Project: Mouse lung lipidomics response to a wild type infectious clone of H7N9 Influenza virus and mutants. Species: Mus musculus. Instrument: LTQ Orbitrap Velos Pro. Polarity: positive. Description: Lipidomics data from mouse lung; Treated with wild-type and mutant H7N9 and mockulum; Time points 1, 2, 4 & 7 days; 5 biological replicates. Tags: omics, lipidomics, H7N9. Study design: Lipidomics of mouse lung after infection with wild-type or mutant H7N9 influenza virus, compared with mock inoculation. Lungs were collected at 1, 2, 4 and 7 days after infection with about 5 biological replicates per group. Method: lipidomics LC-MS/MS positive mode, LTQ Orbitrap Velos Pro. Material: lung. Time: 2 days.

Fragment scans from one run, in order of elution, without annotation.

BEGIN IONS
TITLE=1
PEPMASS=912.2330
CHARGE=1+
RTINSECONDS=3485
281.0189 41
282.0785 25
283.0130 38
341.0554 27
342.0639 26
343.0866 40
355.0462 33
356.0336 29
357.0587 59
371.1536 50
372.0917 43
373.0859 100
374.0948 31
430.1162 28
431.1294 60
432.0674 25
445.1135 35
446.1716 37
447.1227 96
448.1452 51
449.1365 52
521.1613 28
END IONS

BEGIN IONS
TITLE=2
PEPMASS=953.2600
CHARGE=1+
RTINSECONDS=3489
251.1826 28
377.1558 26
431.2198 31
623.3097 32
626.1342 100
648.4415 26
669.6808 54
739.8705 22
753.6499 24
769.6353 29
834.5801 44
835.9008 45
869.0763 20
873.6334 19
875.8754 37
890.6096 48
892.6273 31
893.6088 58
911.5786 22
916.8862 28
934.9645 100
935.9756 86
END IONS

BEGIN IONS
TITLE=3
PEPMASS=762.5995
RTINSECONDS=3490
184.0267 100
185.0078 21
186.0219 8
378.3240 1
607.5381 2
621.6664 5
663.5063 30
664.4452 1
701.6736 2
719.6320 2
744.6755 3
END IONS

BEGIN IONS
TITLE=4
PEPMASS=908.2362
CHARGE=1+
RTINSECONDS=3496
116.0678 1
149.0447 11
167.0552 1
221.0831 2
223.0631 18
225.0422 9
266.9989 7
268.9773 2
281.0507 24
285.0092 41
297.0795 2
299.0614 31
305.9779 2
341.0174 25
344.9768 2
355.0694 100
359.0281 39
371.1023 4
373.0825 2
415.0363 4
429.0891 10
511.0981 1
END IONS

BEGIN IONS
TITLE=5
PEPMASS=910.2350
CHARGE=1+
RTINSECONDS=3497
98.0726 9
149.0445 13
223.0634 20
225.0416 13
261.1292 8
281.0511 43
282.0485 12
285.0095 46
287.0071 15
299.0613 37
300.0594 10
301.0600 14
341.0183 26
343.0135 13
355.0693 100
356.0696 47
357.0667 58
359.0289 33
360.0254 17
361.0259 28
371.0948 8
454.7423 8
END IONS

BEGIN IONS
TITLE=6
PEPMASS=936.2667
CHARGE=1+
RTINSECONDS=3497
223.0878 33
281.0054 39
327.0233 17
341.1092 42
355.1135 92
371.0789 34
371.8564 22
429.3998 84
445.1689 100
521.0259 15
621.4739 15
651.2991 18
667.5186 14
705.8002 23
753.6678 15
797.3031 17
848.5900 20
875.0596 18
876.6990 28
877.7083 15
917.4554 37
918.6292 44
END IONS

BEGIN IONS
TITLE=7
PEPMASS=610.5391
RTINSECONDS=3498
149.0449 11
167.0557 2
221.0840 21
225.0413 1
239.0946 9
255.2314 1
266.9981 3
281.0510 11
283.2628 9
285.0094 16
299.0617 14
311.2926 1
313.2716 1
337.2726 1
344.9759 3
355.0695 100
356.0696 3
371.1019 1
400.9839 8
415.0370 9
418.9950 4
489.0553 2
END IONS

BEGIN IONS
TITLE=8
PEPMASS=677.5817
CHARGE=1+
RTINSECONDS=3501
313.2242 13
314.2835 17
339.3038 3
341.3068 3
364.2515 79
365.2539 100
379.2339 14
380.3083 13
381.3826 8
382.3822 5
395.2698 4
405.3663 3
537.4671 3
572.6132 4
600.5558 20
617.5762 5
619.5233 5
621.6100 5
632.5353 4
642.6018 8
659.5298 41
660.5620 86
END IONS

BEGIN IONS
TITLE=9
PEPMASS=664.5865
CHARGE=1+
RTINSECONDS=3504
551.3745 3
552.3539 12
601.6650 2
607.4650 14
608.4043 100
609.0052 6
619.6561 1
629.5786 2
646.8160 1
647.6208 1
END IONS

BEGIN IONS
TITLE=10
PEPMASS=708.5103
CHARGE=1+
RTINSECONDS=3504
184.0728 4
185.0762 1
439.2041 3
495.2652 61
551.3272 100
607.3899 67
663.4515 16
END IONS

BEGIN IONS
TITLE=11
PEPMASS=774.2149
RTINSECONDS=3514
184.0495 52
207.0667 10
237.0651 100
267.0048 3
311.0850 17
355.0970 19
371.1322 25
385.2100 9
390.2986 5
414.3701 4
429.1213 10
459.1362 8
503.1232 5
631.6183 3
632.6495 37
633.6282 22
649.5938 2
650.6459 12
651.6403 5
730.7241 2
731.5723 64
756.6888 3
END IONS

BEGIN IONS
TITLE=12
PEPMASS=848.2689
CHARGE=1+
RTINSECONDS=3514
183.9780 12
266.9349 18
280.9564 20
297.0011 11
324.9288 3
340.9715 29
355.0110 68
371.0813 100
429.0564 41
445.0774 82
445.7498 3
503.0866 11
519.0952 25
593.2642 4
665.6100 4
706.6338 9
707.6847 12
787.6213 5
788.5869 25
789.5505 12
829.7533 4
830.6855 7
END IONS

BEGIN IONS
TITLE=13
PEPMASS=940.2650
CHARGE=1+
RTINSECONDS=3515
341.9399 32
357.3264 50
373.1599 50
375.1131 34
429.1448 37
445.1832 42
446.3168 39
447.1736 71
490.4209 22
492.4920 33
603.4664 23
753.6328 22
755.6217 24
782.5306 21
796.5184 22
837.8558 24
858.7753 24
879.4762 54
880.7843 80
904.9163 36
922.1924 100
922.8651 23
END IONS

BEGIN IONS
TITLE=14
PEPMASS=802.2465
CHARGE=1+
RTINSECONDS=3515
184.0396 65
184.9790 13
385.2858 3
412.4228 3
414.4037 4
415.3705 2
418.2774 15
507.4343 2
639.6568 3
660.6877 21
661.6333 18
677.6412 15
678.6420 19
679.6398 7
703.7078 3
742.7019 7
743.6042 6
757.8535 15
758.6018 100
759.5936 84
783.7914 9
784.7402 12
END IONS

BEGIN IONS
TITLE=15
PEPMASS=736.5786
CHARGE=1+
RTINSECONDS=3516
183.9793 100
184.9873 26
185.9697 13
294.2598 3
439.3369 1
497.3331 1
498.4477 1
718.6466 1
END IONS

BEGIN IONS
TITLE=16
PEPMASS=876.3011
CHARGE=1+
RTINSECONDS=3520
184.0372 28
281.0643 14
340.9824 14
355.0461 34
371.1707 33
429.0332 15
445.1133 43
577.4987 26
578.3549 24
693.5959 14
756.7340 12
790.6726 11
799.5315 16
812.7524 20
813.8159 14
815.7028 47
816.5912 80
817.5460 100
818.7893 13
830.7979 16
857.6730 77
858.6483 73
END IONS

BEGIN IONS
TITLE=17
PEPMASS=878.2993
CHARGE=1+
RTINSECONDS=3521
184.0054 15
341.2345 17
355.1535 16
371.1249 25
373.2212 14
430.1854 14
447.2014 20
503.2279 16
579.3717 15
693.5752 21
737.5651 14
791.5686 17
796.6708 48
797.8259 17
814.9385 28
815.8651 20
817.6985 25
818.6659 100
819.6321 27
832.8125 30
859.8057 43
860.7682 51
END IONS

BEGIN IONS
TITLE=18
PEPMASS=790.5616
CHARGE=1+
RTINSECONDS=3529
184.0363 17
184.9627 3
186.1444 1
385.2620 5
406.3529 17
506.3362 2
605.6211 100
606.5355 2
648.9039 1
649.6165 25
667.6265 1
731.6740 3
734.6820 2
745.7928 1
746.6620 3
747.5809 19
772.6724 4
773.6665 1
END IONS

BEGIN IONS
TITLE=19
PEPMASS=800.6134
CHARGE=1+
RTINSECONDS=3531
183.9769 73
184.8006 4
412.3388 1
414.2804 5
489.2296 2
507.2763 3
509.2707 1
615.6290 2
637.6965 1
657.7533 3
658.6287 5
659.6305 31
676.5735 2
677.5815 12
740.6145 4
741.5903 6
742.5997 3
756.6614 10
757.5840 100
758.5052 5
781.9420 2
782.6896 4
END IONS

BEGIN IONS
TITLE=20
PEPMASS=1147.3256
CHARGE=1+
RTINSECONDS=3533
267.0975 4
281.2043 5
341.1020 6
342.0372 3
343.0178 3
355.2007 19
356.1288 14
357.1989 6
371.3036 3
429.1776 20
430.1959 12
431.2390 11
445.2565 4
446.2876 5
503.1991 9
504.2698 5
505.1988 4
1096.3688 3
1097.3381 5
1111.3179 3
1112.3671 17
1113.3484 100
END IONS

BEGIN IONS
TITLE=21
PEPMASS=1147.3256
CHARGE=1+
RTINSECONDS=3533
251.1133 2
267.0546 3
281.1045 7
282.1069 2
341.0691 6
342.0438 5
355.1246 22
356.1479 12
371.1267 5
372.1947 5
429.1113 27
430.1330 19
445.2223 5
446.1133 5
503.1749 12
504.1713 8
652.2606 2
1095.9321 8
1110.4647 2
1112.2030 100
1112.9572 3
1130.8994 2
END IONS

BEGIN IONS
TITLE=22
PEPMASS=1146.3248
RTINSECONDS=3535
249.1379 2
267.0479 4
281.0746 15
325.0295 4
327.0292 1
341.1072 18
355.1264 41
356.0173 2
369.2120 2
371.1686 13
429.1742 54
445.2750 11
503.2238 22
519.3167 2
577.1761 6
651.3157 3
873.0822 2
1095.3712 5
1109.5818 7
1110.6451 32
1111.3440 100
1112.2422 2
END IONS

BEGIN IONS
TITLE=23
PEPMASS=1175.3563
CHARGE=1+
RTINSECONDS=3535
280.8985 27
282.1211 12
283.3315 27
301.0951 10
341.0853 42
342.0372 42
355.1267 77
356.2037 49
357.2045 31
371.0997 34
373.2556 10
429.1895 100
430.2762 38
431.2189 41
445.1640 14
503.1029 20
504.2289 17
505.3338 26
519.1948 18
1113.2628 81
1139.9807 14
1158.3253 11
END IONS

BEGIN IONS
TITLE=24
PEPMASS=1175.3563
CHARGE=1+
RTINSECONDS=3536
267.0244 18
281.0931 32
282.1104 12
324.8965 20
326.0081 9
340.9816 41
342.0925 12
355.1012 100
356.1169 59
371.1676 24
372.1191 8
429.1335 87
430.0544 71
430.9936 9
445.1799 34
446.1736 7
503.1573 40
504.1871 18
519.1196 26
890.1365 7
1111.0048 19
1112.3220 82
END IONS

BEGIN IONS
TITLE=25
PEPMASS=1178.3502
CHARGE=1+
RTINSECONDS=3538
281.0668 50
283.1126 19
341.0107 29
342.1454 25
343.0563 35
355.0597 80
356.0439 73
357.0397 68
358.1593 37
373.1132 20
429.1058 84
430.1770 50
431.2170 100
432.1562 43
445.2400 23
446.4245 21
447.2365 20
503.3035 22
504.2783 38
505.1272 43
1114.5984 22
1115.3947 95
END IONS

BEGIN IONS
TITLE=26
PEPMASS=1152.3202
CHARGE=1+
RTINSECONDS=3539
117.9676 66
128.0310 100
162.9242 71
175.1084 70
233.2575 68
248.7572 82
323.3958 85
338.7538 65
408.4504 80
445.0461 75
613.8176 70
677.8627 85
905.9804 75
951.7839 70
965.5032 82
1148.6512 72
END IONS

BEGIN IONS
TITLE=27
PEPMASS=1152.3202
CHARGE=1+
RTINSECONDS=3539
281.0394 5
355.1268 7
356.1646 8
357.1523 9
358.0714 7
359.0596 6
430.1645 7
431.0777 10
432.0576 9
433.1000 8
506.1768 5
1117.2037 100
END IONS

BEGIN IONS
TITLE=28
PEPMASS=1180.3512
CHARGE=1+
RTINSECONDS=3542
280.9819 16
282.9712 30
342.1130 23
355.2469 36
356.2206 38
357.0304 100
358.0368 37
359.1569 22
360.8557 14
373.0298 22
429.1064 37
430.1362 35
431.1553 86
432.2268 41
433.1157 14
506.1982 42
507.2033 21
894.2241 15
1101.2119 16
1116.2115 20
1117.4330 77
1122.8164 14
END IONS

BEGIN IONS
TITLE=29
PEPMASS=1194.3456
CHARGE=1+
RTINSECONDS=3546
360.1417 20
393.3141 19
415.1216 34
490.0924 17
610.0801 26
626.5063 15
770.1116 25
792.2551 20
818.6914 18
834.6160 56
858.6151 17
973.1793 14
979.9482 34
987.6548 16
1089.9536 17
1128.1191 17
1133.6865 33
1161.9812 20
1176.0004 100
1177.0354 40
1178.3209 35
1179.3787 16
END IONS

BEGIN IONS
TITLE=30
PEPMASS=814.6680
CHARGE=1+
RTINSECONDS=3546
184.0261 100
184.9933 33
186.0000 15
187.0287 1
628.8655 4
629.6101 83
630.2462 5
631.4436 2
673.6144 11
674.6343 2
691.6625 2
716.7469 2
754.9648 1
755.6699 4
756.6617 5
771.6884 12
772.6898 2
795.7616 3
796.7345 19
797.6738 2
END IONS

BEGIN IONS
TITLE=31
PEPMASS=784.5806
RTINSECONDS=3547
184.0316 4
309.3094 6
579.6328 2
599.5533 1
600.6008 1
601.6012 14
643.6731 3
723.7965 1
724.8280 16
725.5938 100
726.3256 4
END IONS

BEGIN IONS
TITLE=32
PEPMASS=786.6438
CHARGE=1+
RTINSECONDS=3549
184.0067 100
185.0044 7
502.3235 1
524.4235 1
601.5040 1
602.6830 1
603.6177 2
726.5575 11
727.5649 12
767.9028 2
768.6956 10
END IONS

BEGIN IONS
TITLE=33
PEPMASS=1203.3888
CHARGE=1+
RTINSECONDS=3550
341.2005 32
399.1512 57
506.4178 39
604.4734 45
666.0178 36
750.5552 71
800.7717 34
807.7028 52
826.2341 45
870.9467 31
889.1831 98
963.9583 75
1009.4252 100
1042.0195 61
1074.1132 51
1085.5054 63
1144.4188 36
1156.9734 86
1161.3973 60
1174.3406 93
1186.4872 80
1187.1511 39
END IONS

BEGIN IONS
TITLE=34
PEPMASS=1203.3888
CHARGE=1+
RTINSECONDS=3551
371.1359 67
429.1045 48
570.3275 35
593.5052 32
669.2618 29
731.8070 57
742.0908 46
785.2134 32
790.7441 40
823.3134 78
830.5466 34
875.6306 29
890.1365 39
904.0559 57
986.2104 86
1107.0465 30
1141.2175 29
1144.5900 100
1145.7241 28
1184.7766 75
1185.7601 81
1194.6702 52
END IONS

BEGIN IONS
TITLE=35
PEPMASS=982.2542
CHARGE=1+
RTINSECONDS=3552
264.9934 16
267.0044 29
267.9819 13
280.9764 48
282.0658 26
325.0770 20
341.0326 42
342.0834 37
354.9984 100
356.0995 60
371.1369 89
372.1519 63
429.1041 37
430.1830 44
445.1782 88
446.2747 58
503.1036 22
519.2380 17
520.2361 31
923.7587 14
965.0024 22
965.7999 37
END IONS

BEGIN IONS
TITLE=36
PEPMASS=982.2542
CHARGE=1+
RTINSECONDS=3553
221.0569 6
250.9675 7
265.0762 7
266.9795 23
280.9721 63
325.0454 7
340.9267 59
355.0492 100
370.1893 5
371.1095 69
372.0598 5
415.1362 7
429.0687 62
445.0964 88
503.0789 23
504.1325 10
519.2079 23
701.5709 7
921.7668 5
963.7379 14
964.8531 15
965.7223 6
END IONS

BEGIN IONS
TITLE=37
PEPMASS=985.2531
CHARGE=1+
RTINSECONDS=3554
267.0941 21
281.0829 45
282.0324 25
341.0982 21
355.1780 47
356.0726 49
357.1162 32
371.1952 100
372.1068 72
373.0811 37
429.1594 32
430.1828 23
431.1710 43
432.1613 30
445.2162 41
446.2435 70
447.1320 28
448.0261 29
504.2056 25
505.3134 24
966.9674 37
967.9751 58
END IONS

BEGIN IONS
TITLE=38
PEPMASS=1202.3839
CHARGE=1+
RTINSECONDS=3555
311.2553 22
429.0905 45
581.4839 32
645.2224 33
734.6755 23
740.3789 40
742.7240 23
748.6475 34
784.7572 80
811.1742 29
860.9337 23
890.7035 25
935.0577 54
974.4694 23
1099.0662 31
1113.2004 22
1141.9559 30
1144.4678 67
1184.3275 100
1184.9976 42
1186.1827 46
1192.7311 41
END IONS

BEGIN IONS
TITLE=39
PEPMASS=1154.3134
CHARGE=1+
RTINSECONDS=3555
146.1844 89
196.8085 86
201.0844 80
271.9921 87
275.2409 81
305.1004 99
469.1175 98
493.9559 89
495.7014 84
578.4339 92
651.4330 76
727.1417 88
872.4450 92
937.4375 100
1048.4784 92
1059.3159 91
END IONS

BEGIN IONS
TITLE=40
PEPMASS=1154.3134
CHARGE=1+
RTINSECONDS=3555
1119.2482 100
END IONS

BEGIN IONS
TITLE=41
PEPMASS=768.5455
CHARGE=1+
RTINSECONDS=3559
184.0434 3
341.3058 1
563.6919 1
585.6292 2
627.6207 100
628.2727 4
645.6226 1
708.6763 3
709.6190 53
710.5170 1
725.5878 18
750.7142 1
END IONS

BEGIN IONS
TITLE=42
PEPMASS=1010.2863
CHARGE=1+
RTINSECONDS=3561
281.0146 1
354.9707 1
356.0809 2
361.3001 1
371.0982 2
389.4368 2
418.1857 1
445.1055 2
446.0585 2
520.6313 2
712.2324 1
729.7075 2
786.6238 3
804.2858 2
833.8451 2
899.5752 13
947.7135 2
951.5293 3
955.6490 100
956.7367 3
992.9286 5
993.7936 6
END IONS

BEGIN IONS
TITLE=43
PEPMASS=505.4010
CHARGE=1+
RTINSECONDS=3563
221.1203 8
281.0662 42
282.2266 17
283.1652 41
379.3831 7
415.2646 7
416.2399 6
417.1087 34
418.1161 10
431.3880 9
442.4251 11
445.4867 16
446.3887 5
447.3018 26
459.5491 9
460.4055 48
469.5484 8
487.4367 100
488.3581 21
489.3960 9
496.0737 6
497.0847 6
END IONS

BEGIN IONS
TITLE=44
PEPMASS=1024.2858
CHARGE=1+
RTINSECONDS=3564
292.1451 25
403.3789 18
535.4036 17
563.5004 18
661.6360 38
758.5485 24
799.5492 22
811.6792 20
816.6226 42
861.7532 23
865.8201 19
896.1100 25
909.6288 20
924.8679 26
939.7472 19
943.7079 24
963.7407 22
965.7343 84
966.9951 39
968.9963 22
1007.1500 100
1008.0062 52
END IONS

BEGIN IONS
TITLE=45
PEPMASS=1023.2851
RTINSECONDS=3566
387.2268 29
398.4892 19
402.0735 19
417.2680 26
713.8892 25
785.6079 31
811.7543 79
834.8177 30
835.6444 22
856.1055 22
860.7322 46
861.6428 100
936.4541 25
938.7539 25
941.9769 27
950.0856 20
963.4608 72
964.5371 25
979.9075 24
1005.4349 72
1006.2551 49
1015.2776 25
END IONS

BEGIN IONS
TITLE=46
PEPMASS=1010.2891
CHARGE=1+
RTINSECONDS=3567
312.9887 14
355.1418 17
371.1981 17
403.1894 15
426.3630 39
428.4849 21
445.3503 16
565.1625 13
626.2756 16
704.6704 43
705.5990 26
713.2924 22
730.8048 19
749.5535 17
793.0330 16
803.2855 40
892.8647 20
934.5011 18
950.0808 18
964.3507 19
991.6543 61
992.8618 100
END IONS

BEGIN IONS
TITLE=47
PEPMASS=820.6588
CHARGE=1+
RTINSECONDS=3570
184.0260 71
634.7034 3
635.6265 15
637.6904 3
677.8628 7
678.5585 5
679.6133 100
680.6160 5
697.6926 4
739.7889 4
757.6819 8
760.5671 24
761.6101 57
762.6569 65
763.6779 3
775.7520 5
776.6317 6
777.5719 52
778.6660 6
802.6688 14
803.6198 5
820.6560 41
END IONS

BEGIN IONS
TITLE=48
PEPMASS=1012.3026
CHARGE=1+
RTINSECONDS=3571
281.0508 39
281.8895 8
341.1708 27
355.1934 43
356.0898 17
371.1609 17
372.1703 12
416.2307 7
429.1208 33
430.1227 49
503.2197 37
504.1606 54
594.3513 8
652.1817 7
668.5626 8
792.6410 7
957.7570 18
962.9825 12
964.3175 100
977.2400 6
978.2993 42
995.5391 8
END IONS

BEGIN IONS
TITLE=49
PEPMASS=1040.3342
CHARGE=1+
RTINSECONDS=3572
221.1242 3
251.0044 5
266.9725 9
281.0022 46
295.1354 3
325.0459 3
341.0194 16
355.0650 59
371.1081 19
415.0605 5
429.0466 100
445.1950 19
503.1495 83
519.2009 9
651.2424 4
725.3170 4
741.5093 2
810.6725 5
963.0872 47
977.2836 22
978.5712 2
1022.1187 3
END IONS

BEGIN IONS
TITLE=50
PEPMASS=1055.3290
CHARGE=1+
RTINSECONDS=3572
281.0359 47
357.0703 11
428.9972 26
433.3572 93
481.3700 11
504.5559 11
505.3199 27
617.6733 14
663.8347 18
743.4833 61
758.1963 11
788.3141 12
792.0979 13
792.7998 10
815.7892 12
846.2120 27
915.7931 12
972.9431 12
973.6431 15
1009.7092 9
1036.8971 38
1037.9519 100
END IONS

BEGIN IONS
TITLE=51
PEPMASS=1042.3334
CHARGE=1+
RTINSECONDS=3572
267.0023 13
281.0547 53
283.0331 8
341.1456 13
343.0589 24
355.0227 66
356.0577 15
357.1024 35
371.1631 29
372.0814 17
373.1431 9
429.0285 100
430.0587 44
431.0593 70
445.2924 27
447.0850 23
503.1170 73
504.0605 70
505.1262 66
964.6622 10
965.3438 65
979.1666 41
END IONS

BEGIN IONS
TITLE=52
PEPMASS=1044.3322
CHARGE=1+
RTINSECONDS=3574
281.0775 20
357.1711 45
371.1598 31
373.1365 20
429.0596 28
431.2347 53
432.1829 46
447.1397 28
448.2449 19
503.1884 20
504.2509 36
505.2010 40
506.2527 22
507.0587 56
520.9583 18
825.6501 17
959.8762 19
966.1021 48
967.3966 85
981.3527 100
985.8416 19
986.8043 21
END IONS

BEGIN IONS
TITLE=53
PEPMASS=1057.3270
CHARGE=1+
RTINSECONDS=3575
318.3502 11
325.7351 21
341.2370 29
343.1161 11
369.7660 15
416.3253 39
429.2283 35
433.3096 100
434.2484 90
463.4449 12
667.5142 21
700.6718 25
724.7933 13
729.2977 11
733.4312 10
744.4764 65
773.7972 14
887.8636 12
994.0906 29
996.2882 18
1011.9459 11
1038.8307 35
END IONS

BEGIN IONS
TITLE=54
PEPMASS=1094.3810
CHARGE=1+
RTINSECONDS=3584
367.3784 44
474.3121 36
487.3992 36
525.2311 37
637.2686 55
649.5443 48
659.7305 39
717.6532 43
735.5706 48
765.5059 98
768.4803 39
789.6472 50
812.8134 40
838.7223 68
881.8804 39
912.8079 50
950.9282 37
953.8011 44
963.1713 50
1003.7588 42
1007.2909 88
1076.9509 100
END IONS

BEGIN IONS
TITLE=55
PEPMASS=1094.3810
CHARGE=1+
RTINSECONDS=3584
452.3649 37
484.9397 27
491.5218 28
544.2825 30
607.8989 33
767.7948 54
779.7278 31
805.7191 44
818.6964 32
827.4757 30
889.6406 53
942.9965 37
994.6302 35
995.7542 28
1006.4041 37
1007.2235 100
1033.8608 36
1035.9800 36
1050.1167 71
1051.7552 34
1075.9441 68
1077.0295 75
END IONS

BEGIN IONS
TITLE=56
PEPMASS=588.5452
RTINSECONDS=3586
165.1377 2
255.2304 2
262.2802 76
286.3061 2
313.2921 20
314.2897 34
315.3301 27
441.3841 2
489.3741 2
491.4691 2
507.3625 4
514.4140 2
525.4066 5
528.5195 4
529.4543 2
530.5292 2
532.5746 3
553.5576 61
554.9813 2
558.7272 9
570.5984 100
571.5492 50
END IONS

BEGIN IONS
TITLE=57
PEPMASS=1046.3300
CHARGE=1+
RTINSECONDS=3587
282.0777 38
355.1548 62
357.1058 49
359.3427 38
373.1915 20
431.2310 54
432.1901 45
433.3803 43
447.3065 26
463.4280 22
479.3929 25
521.3143 42
789.6541 23
810.7330 43
837.8430 22
884.6614 23
891.8706 32
913.8419 26
969.4320 36
983.2369 100
1028.2683 27
1028.9666 27
END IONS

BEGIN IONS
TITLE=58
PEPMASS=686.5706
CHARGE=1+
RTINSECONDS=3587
149.0446 60
221.0838 58
223.0791 18
225.0426 46
227.0385 14
239.0943 22
285.0091 30
287.0060 18
299.0614 19
341.0175 59
341.3041 24
342.0183 36
343.0157 64
355.0692 47
356.0705 27
357.0672 51
359.0278 84
360.0284 49
361.0255 100
402.9813 16
429.0868 16
431.0866 29
END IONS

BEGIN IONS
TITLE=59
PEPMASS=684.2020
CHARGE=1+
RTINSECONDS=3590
147.0656 2
149.0450 30
167.0555 6
207.0322 3
221.0844 37
223.0636 7
225.0430 29
239.0949 17
266.9992 4
281.0515 12
285.0099 21
295.1034 3
299.0620 16
324.9870 2
341.0182 67
355.0702 59
359.0288 100
400.9847 12
415.0367 2
418.9960 6
429.0891 33
475.0036 6
END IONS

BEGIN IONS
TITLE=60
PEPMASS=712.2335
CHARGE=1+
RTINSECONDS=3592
118.0495 1
149.0451 2
184.0722 3
186.0753 1
198.8067 1
221.0812 2
266.2839 100
281.0500 2
281.2807 1
294.3152 31
299.0608 2
341.0179 4
355.0666 2
359.0291 6
361.0396 2
420.2820 2
434.1086 1
439.3396 2
453.3588 2
521.7388 2
587.0114 2
626.5010 2
END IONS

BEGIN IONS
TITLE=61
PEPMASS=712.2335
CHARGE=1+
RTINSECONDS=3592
266.2557 100
294.3331 49
296.9441 6
355.1057 15
367.4265 15
429.1100 57
439.3720 28
445.0926 6
453.3961 9
503.0906 14
551.7057 15
577.4136 7
588.7917 9
593.1920 51
613.5909 6
635.6733 6
653.5782 8
666.5273 11
667.4844 39
693.7881 11
694.6675 24
695.3462 30
END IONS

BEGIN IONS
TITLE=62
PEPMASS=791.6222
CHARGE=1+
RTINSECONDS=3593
124.9997 4
164.0086 1
184.0730 100
185.0767 29
186.0774 22
187.0809 2
650.5167 2
END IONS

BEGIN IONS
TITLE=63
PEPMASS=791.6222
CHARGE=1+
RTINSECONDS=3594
184.0120 100
185.0289 33
186.0166 24
187.1061 2
506.4739 2
507.4176 1
526.4689 2
527.5865 1
649.6287 3
650.5739 12
668.7150 1
731.4860 1
732.5790 4
747.5844 4
748.5870 13
773.7196 2
791.6295 11
END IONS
